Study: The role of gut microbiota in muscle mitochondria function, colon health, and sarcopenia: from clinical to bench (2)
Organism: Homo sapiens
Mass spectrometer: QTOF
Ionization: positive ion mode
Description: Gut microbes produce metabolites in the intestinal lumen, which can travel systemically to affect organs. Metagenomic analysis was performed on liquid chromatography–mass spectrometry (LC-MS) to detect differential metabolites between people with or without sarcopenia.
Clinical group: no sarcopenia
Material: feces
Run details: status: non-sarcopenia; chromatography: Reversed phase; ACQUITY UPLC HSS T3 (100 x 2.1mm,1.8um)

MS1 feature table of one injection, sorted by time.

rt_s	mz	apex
758	159.0	6.6e2
758	100.1	3.8e2
759	100.0	4.2e2
759	143.0	1.4e3
759	124.0	9.6e2
759	160.0	4.8e2
759	108.0	4.4e2
759	175.0	3.7e2
760	103.0	2.9e2
765	195.0	4.4e2
765	94.0	4.1e2
767	136.9	1.1e3
770	219.0	4.0e2
771	125.0	2.9e2
772	131.0	3.0e2
773	74.9	2.9e2
773	159.0	2.9e2
776	159.0	5.7e2
778	116.4	4.8e2
779	159.0	8.9e2
780	71.0	7.3e2
781	143.0	1.1e3
781	114.0	9.9e2
781	145.0	8.0e2
783	71.0	8.0e2
783	191.0	2.9e2
784	81.9	3.5e2
784	101.0	3.0e2
785	131.0	3.3e2
785	105.0	3.7e2
786	143.0	1.2e3
786	218.9	4.2e2
786	71.9	3.5e2
787	86.0	3.8e2
787	87.9	5.3e2
787	61.5	3.3e2
788	114.0	1.1e3
790	131.0	3.1e2
792	234.9	3.5e2
792	71.9	3.3e2
794	55.9	2.8e2
794	105.0	6.1e2
795	74.9	3.5e2
796	72.0	3.2e2
797	57.0	2.9e2
797	81.9	3.4e2
798	127.0	2.3e2
798	91.0	2.9e2
799	71.9	4.0e2
800	74.9	2.4e2
800	99.0	1.3e3
801	67.9	2.8e2
802	105.0	6.1e2
803	61.5	3.1e2
803	147.0	4.3e2
804	94.0	4.2e2
804	127.0	2.6e2
804	101.0	4.1e2
806	114.0	1.1e3
806	126.0	4.0e2
807	74.9	3.6e2
807	234.9	3.1e2
807	184.0	2.7e2
807	105.0	5.9e2
808	100.0	9.3e2
808	71.9	4.6e2
808	91.0	3.1e2
809	86.0	2.8e2
809	127.0	2.7e2
813	114.0	1.0e3
814	131.0	4.1e2
814	116.4	2.9e2
814	339.0	2.6e2
814	184.0	3.0e2
815	126.0	4.8e2
815	116.9	2.9e2
815	61.5	4.7e2
815	195.0	3.4e2
815	371.9	2.9e2
816	145.0	1.3e3
816	84.0	2.7e2
817	138.0	2.8e2
817	101.0	3.7e2
817	91.0	2.5e2
818	101.0	3.5e2
818	217.0	3.1e2
818	144.0	2.9e2
819	72.0	4.4e2
821	72.0	4.8e2
821	91.0	3.0e2
822	83.0	1.3e3
822	339.0	3.1e2
822	288.9	2.8e2
823	105.0	6.8e2
823	217.0	3.3e2
823	159.0	3.1e2
823	94.0	2.4e2
824	371.9	2.9e2
825	72.0	4.7e2
825	233.0	3.2e2
826	85.9	2.4e2
826	146.0	3.8e2
826	234.9	3.0e2
826	81.0	3.0e2
829	118.9	3.2e2
829	84.0	2.7e2
830	217.0	3.1e2
831	91.0	3.9e2
832	55.9	3.1e2
833	83.0	1.2e3
834	143.0	1.4e3
835	339.0	3.3e2
835	86.0	2.6e2
836	87.9	3.9e2
